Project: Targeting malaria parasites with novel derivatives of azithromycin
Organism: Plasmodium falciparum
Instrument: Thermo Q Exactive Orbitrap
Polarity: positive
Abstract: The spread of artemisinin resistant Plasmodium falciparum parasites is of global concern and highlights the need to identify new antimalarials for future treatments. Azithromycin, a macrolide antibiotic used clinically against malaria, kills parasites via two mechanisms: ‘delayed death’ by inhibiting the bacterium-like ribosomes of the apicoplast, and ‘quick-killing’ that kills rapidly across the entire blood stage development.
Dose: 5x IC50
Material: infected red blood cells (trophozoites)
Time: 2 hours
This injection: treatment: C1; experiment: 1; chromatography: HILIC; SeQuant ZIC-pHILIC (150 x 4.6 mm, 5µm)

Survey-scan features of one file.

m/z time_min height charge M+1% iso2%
627.132 10.48 5.7e5 - - -
535.017 10.48 5.6e5 - - -
499.688 10.48 4.3e5 - - -
702.981 10.48 4.1e5 - - -
711.114 10.48 3.2e5 - - -
239.105 10.49 3.4e8 1 8 4
499.187 10.49 3.1e7 1 22 11
283.070 10.49 8.7e6 - - -
975.383 10.49 1.4e6 1 50 35
99.092 10.49 8.4e5 - - -
510.178 10.49 8.4e5 2 50 -
715.302 10.49 6.5e5 1 22 -
152.037 10.49 4.0e5 - - -
640.218 10.49 3.3e5 - - -
532.159 10.49 3.3e5 - - -
649.114 10.49 3.2e5 - - -
450.194 10.51 1.6e6 1 20 9
781.248 10.51 5.7e5 - - -
748.776 10.51 5.0e5 - - -
305.052 10.51 4.8e5 - - -
607.245 10.51 4.5e5 - - -
565.132 10.51 4.3e5 - - -
856.333 10.51 2.5e5 - - -
284.164 10.52 2.1e6 - - -
279.098 10.52 4.4e5 - - -
380.137 10.52 4.3e5 - - -
299.137 10.52 2.8e5 - - -
701.493 10.54 9.1e5 - - -
476.329 10.54 6.6e5 - - -
261.059 10.54 4.9e5 - - -
239.002 10.54 4.8e5 - - -
696.537 10.54 3.5e5 - - -
261.143 10.54 3.4e5 - - -
390.038 10.54 2.9e5 - - -
239.138 10.55 1.4e6 - - -
261.035 10.55 3.5e5 - - -
523.166 10.55 2.9e5 - - -
239.058 10.57 1.7e6 - - -
239.159 10.57 4.9e5 - - -
285.167 10.57 3.1e5 - - -
